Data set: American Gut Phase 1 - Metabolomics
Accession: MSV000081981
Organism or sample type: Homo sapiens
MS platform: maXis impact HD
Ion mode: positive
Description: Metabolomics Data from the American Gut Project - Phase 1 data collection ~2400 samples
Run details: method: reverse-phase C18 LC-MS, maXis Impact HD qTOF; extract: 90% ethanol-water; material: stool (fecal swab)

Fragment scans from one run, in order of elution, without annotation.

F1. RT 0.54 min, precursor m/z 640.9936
# peak_mz|Int.
213.906|27
271.968|22
334.931|21
360.780|22
373.962|37
393.971|29
406.729|21
426.666|37
428.773|22
453.979|25
464.666|25
518.008|22
541.007|24
558.019|34
569.360|30
578.406|26
582.025|24
588.498|34
602.016|100
603.043|22
610.887|28
617.978|26

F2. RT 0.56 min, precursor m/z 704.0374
# peak_mz|Int.
186.922|6
455.988|7
461.883|5
470.813|9
573.949|5
582.024|6
584.741|6
600.990|5
602.022|16
602.131|5
603.016|15
616.732|7
617.974|5
622.024|15
639.932|7
644.009|100
645.014|12
660.764|7
665.963|5

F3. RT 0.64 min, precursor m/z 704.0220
# peak_mz|Int.
207.981|4
246.923|5
252.933|5
268.928|7
311.823|5
332.859|5
341.752|5
411.982|5
431.990|6
435.983|4
597.441|7
602.033|17
603.015|5
608.777|7
613.413|11
631.308|5
641.507|4
644.012|100
644.999|7
645.036|5
653.975|5
685.976|4

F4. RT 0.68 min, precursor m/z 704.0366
# peak_mz|Int.
265.944|4
382.748|5
384.930|4
393.962|6
419.760|5
421.197|5
450.745|8
518.003|6
538.783|6
557.728|5
563.836|5
582.000|8
602.018|12
628.852|5
640.825|5
642.741|6
644.006|100
645.016|19
646.007|16
646.185|6
657.968|8
663.715|6

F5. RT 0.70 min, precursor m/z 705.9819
# peak_mz|Int.
84.912|6
218.098|5
322.858|5
396.966|5
477.990|6
489.008|5
522.010|7
528.895|8
530.254|10
538.005|6
562.004|5
575.824|9
592.811|7
597.964|7
602.019|15
644.010|100
645.018|31
648.873|6
653.009|6
680.695|5
685.953|7
705.981|38

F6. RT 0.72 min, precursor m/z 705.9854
# peak_mz|Int.
290.848|5
350.733|6
508.978|7
515.665|6
518.009|13
538.007|6
540.005|6
562.595|6
569.381|8
574.942|7
582.018|7
583.019|7
602.021|23
606.971|6
618.808|6
643.941|10
644.014|100
645.019|9
645.978|6
648.784|6
656.714|5
685.979|8

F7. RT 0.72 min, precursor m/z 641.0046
# peak_mz|Int.
240.918|17
249.980|27
258.927|14
290.016|24
291.943|17
303.009|22
308.862|15
375.964|24
389.986|18
413.254|18
456.879|17
475.811|17
492.810|17
497.860|15
518.004|16
519.009|24
562.007|22
587.831|17
591.415|22
603.012|16
606.956|17
640.995|100

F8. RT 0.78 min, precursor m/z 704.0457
# peak_mz|Int.
165.003|5
193.129|6
290.932|5
292.836|6
331.011|5
362.845|7
444.789|5
468.768|5
497.937|5
507.692|5
518.002|12
524.525|8
565.956|7
582.026|8
599.044|6
599.275|6
605.234|8
644.012|100
645.007|15
658.308|5
679.634|5
682.820|4

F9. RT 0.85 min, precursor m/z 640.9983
# peak_mz|Int.
241.938|21
242.923|16
282.752|23
340.867|23
406.457|30
416.870|26
435.869|14
496.974|22
519.000|16
521.991|13
523.798|24
581.997|39
587.743|14
598.795|18
601.943|16
602.035|25
602.925|18
603.021|19
622.016|26
632.067|13
637.992|15
641.007|100

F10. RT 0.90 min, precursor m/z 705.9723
# peak_mz|Int.
84.910|5
89.109|5
209.910|6
227.928|5
246.905|7
246.936|6
317.169|8
354.384|6
466.759|8
512.105|5
562.012|5
594.760|6
601.969|6
614.897|6
619.975|5
622.022|5
635.242|5
643.892|5
644.012|100
645.011|35
659.205|8
705.981|34

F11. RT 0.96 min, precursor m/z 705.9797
# peak_mz|Int.
86.098|5
115.039|7
500.767|5
533.082|6
561.750|4
601.887|4
602.017|11
622.045|6
637.509|5
643.673|5
643.861|7
644.010|100
644.992|7
645.023|8
646.028|5
656.989|4
669.599|4
675.119|6
685.969|8
687.990|4
700.124|5
705.979|42

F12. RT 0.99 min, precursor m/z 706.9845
# peak_mz|Int.
84.958|6
89.069|6
122.037|7
265.939|6
267.001|5
381.891|4
484.961|6
519.982|6
523.924|4
539.968|5
541.998|4
602.011|11
611.503|6
615.980|4
624.767|5
626.412|6
637.981|4
644.005|100
644.996|31
655.693|6
660.321|5
706.986|28

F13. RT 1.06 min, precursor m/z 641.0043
# peak_mz|Int.
202.076|29
204.935|34
246.922|28
248.981|21
282.937|29
290.002|20
334.984|29
338.876|19
352.833|22
372.947|30
389.813|25
440.857|37
489.935|42
491.118|22
518.009|37
561.994|28
575.338|30
583.205|38
602.025|100
603.045|20
608.967|25
616.855|27

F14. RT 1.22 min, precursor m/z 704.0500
# peak_mz|Int.
245.999|4
251.905|5
318.984|4
463.210|5
469.170|4
479.205|3
497.107|6
523.807|5
568.901|6
582.021|8
601.985|6
610.317|5
617.840|7
639.986|5
644.010|100
645.015|15
646.005|5
664.796|6
664.951|5
685.714|6

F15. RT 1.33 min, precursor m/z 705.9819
# peak_mz|Int.
84.081|5
289.950|4
344.924|3
425.259|4
567.505|6
581.674|5
582.036|6
602.014|6
602.054|4
608.709|3
622.040|8
634.972|5
644.009|100
645.007|13
646.016|6
656.503|5
688.018|4
697.992|3
705.979|22

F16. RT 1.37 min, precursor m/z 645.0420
# peak_mz|Int.
347.152|18
425.153|26
567.546|27
573.705|16
583.014|17
584.023|15
600.901|19
603.016|16
604.932|25
607.721|21
622.040|15
631.515|38
641.449|22
641.529|21
642.014|100
642.980|18

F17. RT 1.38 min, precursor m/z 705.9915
# peak_mz|Int.
226.954|8
337.168|8
352.867|9
440.064|15
453.909|7
542.750|6
574.140|6
579.660|10
582.030|7
598.868|6
616.735|7
620.046|7
622.032|7
643.961|5
644.020|100
644.960|7
645.012|54
646.019|12
675.023|6
705.982|30

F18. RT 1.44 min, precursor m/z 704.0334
# peak_mz|Int.
185.947|6
243.941|9
254.952|7
291.945|8
390.829|6
399.726|8
422.387|9
488.264|5
494.247|9
506.733|6
510.700|6
511.954|9
582.046|11
602.025|20
604.924|5
610.226|7
642.360|9
644.010|100
645.018|20
646.010|7
660.012|7
685.948|10

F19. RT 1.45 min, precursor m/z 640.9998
# peak_mz|Int.
190.978|34
238.054|38
240.901|52
313.210|30
314.943|30
333.944|38
340.002|49
400.787|33
415.977|52
442.804|25
455.992|36
458.872|38
466.833|49
492.771|27
518.012|23
562.020|29
602.020|70
611.754|30
615.582|40
619.453|38
637.983|42
641.004|100

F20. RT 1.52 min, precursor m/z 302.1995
# peak_mz|Int.
91.034|7
102.091|16
121.102|4
123.119|27
156.904|9
220.892|7
221.125|6
241.936|8
254.249|6
256.953|14
258.889|7
285.184|8
287.933|4
302.200|100

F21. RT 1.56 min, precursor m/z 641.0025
# peak_mz|Int.
216.881|17
269.943|27
291.698|11
293.324|14
309.990|22
388.883|26
393.980|13
403.162|17
461.347|20
532.825|14
537.944|23
539.220|14
540.011|12
576.429|17
592.405|19
592.925|14
594.025|15
602.013|72
620.058|12
629.196|16
637.971|15
640.994|100

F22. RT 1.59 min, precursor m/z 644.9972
# peak_mz|Int.
96.049|24
184.964|21
212.870|24
317.970|25
384.882|19
399.095|30
409.025|21
430.513|20
466.003|34
494.071|21
507.215|19
518.844|21
527.839|27
536.181|28
538.771|20
561.560|29
570.996|19
597.377|37
617.963|20
637.043|26
641.509|100
645.007|82

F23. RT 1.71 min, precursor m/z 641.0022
# peak_mz|Int.
254.932|30
262.981|31
271.996|48
285.940|18
364.241|20
393.967|35
455.983|20
466.752|22
469.178|28
497.992|25
517.990|27
521.165|19
524.999|26
540.017|29
584.010|17
599.977|37
602.035|100
602.709|27
604.635|44
641.004|61

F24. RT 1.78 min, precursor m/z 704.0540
# peak_mz|Int.
221.115|8
311.961|6
369.456|6
370.938|6
426.932|7
441.459|5
466.796|5
468.771|6
549.593|8
556.937|8
558.950|7
577.078|6
601.965|5
602.011|9
622.027|5
623.043|7
644.009|100
644.117|8
644.795|5
645.003|14
657.937|7
688.759|5

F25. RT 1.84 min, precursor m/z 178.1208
# peak_mz|Int.
84.960|6
119.050|10
136.930|7
178.122|100

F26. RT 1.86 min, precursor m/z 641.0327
# peak_mz|Int.
115.040|51
147.952|30
170.896|31
246.985|53
247.934|41
248.985|28
302.917|29
341.335|40
355.205|31
411.984|31
439.962|30
441.218|29
460.989|29
498.979|28
542.007|27
562.012|34
567.027|34
582.885|27
583.027|30
602.020|100
603.015|40
614.816|27

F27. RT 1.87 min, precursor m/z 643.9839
# peak_mz|Int.
232.977|15
270.979|19
282.833|17
310.770|15
328.891|14
337.189|16
395.957|18
396.006|14
412.776|16
455.980|18
477.986|17
513.812|14
530.734|18
540.034|14
576.884|19
585.738|17
601.956|14
602.025|43
604.037|29
641.004|100
641.440|14
641.505|18

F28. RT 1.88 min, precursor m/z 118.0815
# peak_mz|Int.
78.985|75
94.992|100

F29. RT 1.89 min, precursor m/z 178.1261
# peak_mz|Int.
84.951|7
88.011|6
88.075|5
107.949|5
119.050|11
130.964|4
143.093|10
178.124|100

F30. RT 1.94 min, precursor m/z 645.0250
# peak_mz|Int.
150.933|31
215.058|33
244.925|28
269.929|27
276.998|26
286.964|30
336.950|21
388.858|28
421.715|32
481.010|24
481.438|27
507.577|38
528.409|41
533.382|22
540.995|56
553.173|44
554.798|38
602.026|22
619.647|24
638.957|22
641.494|34
645.017|100

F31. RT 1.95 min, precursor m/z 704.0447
# peak_mz|Int.
83.059|6
233.042|11
274.915|8
327.225|10
361.811|8
366.137|13
410.920|9
496.958|9
525.847|8
531.002|12
564.476|8
588.634|6
600.983|6
622.043|6
624.070|8
630.271|6
639.517|6
644.015|100
646.032|11
664.115|9
681.031|7
685.987|6

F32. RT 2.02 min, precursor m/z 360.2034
# peak_mz|Int.
102.090|8
138.068|10
166.128|10
181.156|8
184.151|8
208.958|9
244.953|12
250.933|9
254.928|13
257.141|9
267.876|9
273.938|9
293.832|11
310.922|9
314.080|12
316.892|12
332.892|8
337.031|10
338.413|11
341.003|8
358.217|9
360.199|100

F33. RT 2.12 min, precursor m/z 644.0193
# peak_mz|Int.
152.142|14
288.922|18
290.956|20
312.003|20
317.883|20
346.979|23
372.766|23
393.986|15
437.944|19
516.843|16
520.008|13
562.023|18
582.002|17
582.775|25
595.183|14
601.892|18
602.018|42
604.047|20
612.698|28
641.005|74
641.508|100
642.497|17

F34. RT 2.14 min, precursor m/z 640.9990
# peak_mz|Int.
143.988|24
185.952|19
188.961|18
228.906|23
245.935|17
252.001|40
311.006|25
323.336|19
333.942|17
394.966|16
400.864|17
406.920|17
448.324|21
505.088|17
521.773|17
528.463|24
539.479|29
575.069|23
584.951|27
602.019|91
603.031|21
641.002|100

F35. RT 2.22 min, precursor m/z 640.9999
# peak_mz|Int.
305.694|41
328.943|29
373.888|26
416.990|22
422.834|24
434.869|23
442.355|21
452.929|32
455.983|23
461.991|31
471.083|21
477.017|25
484.130|34
492.758|22
500.814|37
582.009|25
602.031|59
603.031|32
616.713|21
618.207|21
637.953|21
641.008|100

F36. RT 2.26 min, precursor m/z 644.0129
# peak_mz|Int.
143.066|4
272.984|4
287.008|4
316.370|5
351.957|6
435.987|4
464.747|4
580.950|4
582.019|11
585.866|5
586.343|4
595.789|6
600.909|6
601.749|6
602.024|9
621.045|4
626.786|4
641.013|16
641.198|4
641.521|9
642.011|6
644.012|100

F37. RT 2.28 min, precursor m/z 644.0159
# peak_mz|Int.
233.145|7
254.925|5
285.153|7
294.931|8
333.118|7
351.959|5
393.964|6
456.838|5
493.520|11
518.015|6
556.916|7
572.428|7
602.032|7
603.046|6
640.587|6
640.938|6
641.004|35
641.258|8
641.508|9
641.727|5
642.503|6
644.014|100

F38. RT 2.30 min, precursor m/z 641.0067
# peak_mz|Int.
214.995|11
228.914|13
247.964|19
272.028|17
350.943|13
391.978|10
393.967|21
422.926|12
432.736|11
435.987|13
492.828|10
506.751|10
518.002|25
518.426|10
539.993|15
563.327|12
564.611|11
594.140|11
596.773|11
602.019|88
617.955|10
641.003|100

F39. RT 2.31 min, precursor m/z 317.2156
# peak_mz|Int.
102.091|100
103.080|7
114.093|13
123.100|10
123.118|41
125.124|8
128.111|17
133.051|11
134.051|7
156.888|8
204.981|5
205.032|10
207.028|7
230.904|10
234.949|6
247.941|6
266.153|9
282.942|7
283.870|11
293.048|5
301.174|6
311.926|8

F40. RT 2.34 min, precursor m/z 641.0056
# peak_mz|Int.
83.022|17
228.975|17
245.928|19
288.987|16
289.981|13
309.007|12
309.939|17
334.999|15
350.939|12
479.971|17
502.686|13
521.993|14
541.758|12
558.059|14
562.000|13
582.010|20
582.653|12
584.018|17
602.026|47
603.034|13
639.288|13
641.001|100

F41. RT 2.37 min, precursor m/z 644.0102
# peak_mz|Int.
163.004|3
216.925|3
250.938|5
367.821|3
372.857|3
373.963|4
415.970|3
431.110|3
454.821|4
487.977|5
499.737|3
501.024|3
561.993|3
583.014|3
596.194|3
598.770|3
601.138|3
602.031|14
641.005|21
641.505|13
641.999|3
644.011|100

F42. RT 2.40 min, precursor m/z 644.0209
# peak_mz|Int.
90.976|3
302.977|4
310.957|3
337.196|3
388.892|3
402.822|5
412.876|4
432.017|4
455.829|3
472.382|7
492.827|3
499.848|5
503.540|4
505.078|4
518.008|3
519.164|5
558.002|3
602.023|13
622.026|7
632.803|5
641.005|11
644.013|100

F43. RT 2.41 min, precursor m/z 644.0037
# peak_mz|Int.
145.048|4
195.034|4
227.923|4
274.935|5
288.920|4
309.954|5
334.028|4
336.949|4
347.405|4
358.946|4
404.859|4
413.954|5
414.803|4
490.884|4
581.619|4
604.010|5
611.521|4
617.964|5
641.001|28
641.508|11
642.008|4
644.008|100

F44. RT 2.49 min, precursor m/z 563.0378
# peak_mz|Int.
235.985|4
292.948|4
293.015|100
294.017|19
295.012|8
311.026|13
363.004|4

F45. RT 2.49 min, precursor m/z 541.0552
# peak_mz|Int.
108.044|6
116.028|5
156.010|70
158.008|8
177.976|5
271.031|100
272.034|15
273.027|14
314.991|5
394.941|3
462.501|3
485.351|4
490.961|3

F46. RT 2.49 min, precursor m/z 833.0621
# peak_mz|Int.
161.098|5
167.008|5
250.940|4
271.035|4
293.013|100
293.175|4
294.018|18
295.011|14
311.024|5
345.994|4
393.954|3
413.444|4
561.160|6
563.039|7
564.027|8
586.014|5
609.322|4
646.975|4
657.472|5
735.947|5
756.562|6
758.903|4

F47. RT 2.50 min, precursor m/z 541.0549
# peak_mz|Int.
156.011|39
157.021|4
271.031|100
272.036|14
273.024|8
326.985|4
344.992|3
514.098|3

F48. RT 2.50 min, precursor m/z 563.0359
# peak_mz|Int.
157.019|5
271.035|14
293.013|100
294.011|12
295.010|13
303.089|5
311.028|5
312.023|7
334.872|6
346.002|5
393.987|5
411.964|7
442.999|8
463.927|6
477.441|8
489.943|5
495.825|5
505.006|5
506.091|5
514.473|7
526.028|7
549.069|6

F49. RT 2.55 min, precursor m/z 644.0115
# peak_mz|Int.
198.939|4
211.059|6
270.990|4
339.875|5
360.926|6
404.824|7
415.005|6
415.069|4
461.941|6
482.538|8
497.906|7
540.989|5
546.516|8
556.456|8
569.833|6
602.018|10
641.003|27
641.039|11
641.481|5
641.518|11
641.727|4
644.011|100

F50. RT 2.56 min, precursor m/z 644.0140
# peak_mz|Int.
149.011|7
195.096|6
248.923|8
268.901|8
271.052|6
306.903|6
364.904|6
393.978|6
454.989|8
480.795|6
518.005|10
538.024|6
544.913|5
602.020|22
604.675|5
616.973|6
617.968|6
641.007|29
641.255|7
641.510|19
644.007|100

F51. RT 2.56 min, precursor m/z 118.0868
# peak_mz|Int.
85.027|5
118.086|100

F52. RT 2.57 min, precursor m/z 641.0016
# peak_mz|Int.
149.952|19
266.926|19
270.865|25
288.936|26
334.953|23
366.995|27
369.905|43
432.431|21
457.991|19
461.106|25
466.971|35
482.937|25
531.067|26
537.523|28
540.010|53
551.967|27
562.014|19
590.172|26
602.014|57
612.452|20
628.306|22
641.001|100

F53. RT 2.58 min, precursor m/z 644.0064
# peak_mz|Int.
156.886|7
247.935|7
271.064|8
292.842|6
373.964|9
374.907|8
403.893|7
415.974|6
430.940|6
432.962|7
436.987|6
455.073|6
488.585|6
519.227|8
545.438|10
551.607|8
574.188|7
602.018|24
641.004|52
641.066|8
642.001|13
644.006|100

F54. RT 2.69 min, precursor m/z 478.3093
# peak_mz|Int.
89.061|16
107.071|4
133.086|26
134.089|5
147.073|3
177.115|11
178.120|4
221.138|9
265.166|4
275.073|3
459.280|100
460.280|32
461.292|4
476.309|60

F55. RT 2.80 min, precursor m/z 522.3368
# peak_mz|Int.
89.061|56
131.072|20
133.088|46
159.079|6
177.115|22
217.015|6
221.138|14
254.932|6
283.173|11
361.831|5
438.948|6
443.954|6
459.228|5
459.288|10
503.304|69
504.272|7
504.312|28
505.315|10
510.934|7
519.972|6
520.335|100
522.341|11

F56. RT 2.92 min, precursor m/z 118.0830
# peak_mz|Int.
115.053|3
118.086|100

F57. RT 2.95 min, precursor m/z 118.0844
# peak_mz|Int.
89.935|3
92.960|3
115.056|2
118.086|100

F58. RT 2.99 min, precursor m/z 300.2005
# peak_mz|Int.
89.057|9
102.090|8
123.117|15
145.050|7
185.125|8
191.035|10
193.139|53
198.132|8
198.915|8
202.115|8
208.875|11
212.918|8
216.120|10
240.030|6
247.092|7
255.105|7
276.895|8
277.020|8
283.170|9
294.092|18
295.015|10
300.198|100

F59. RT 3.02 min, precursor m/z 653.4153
# peak_mz|Int.
87.044|24
89.061|28
90.061|24
107.968|24
135.103|24
175.094|35
177.111|57
332.955|24
338.855|24
381.039|23
384.084|24
461.908|25
502.993|35
542.008|37
550.947|28
564.452|32
619.483|41
630.717|29
635.381|92
636.377|40
651.106|27
653.416|100

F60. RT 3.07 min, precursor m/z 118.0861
# peak_mz|Int.
98.958|11
115.056|13
118.086|100
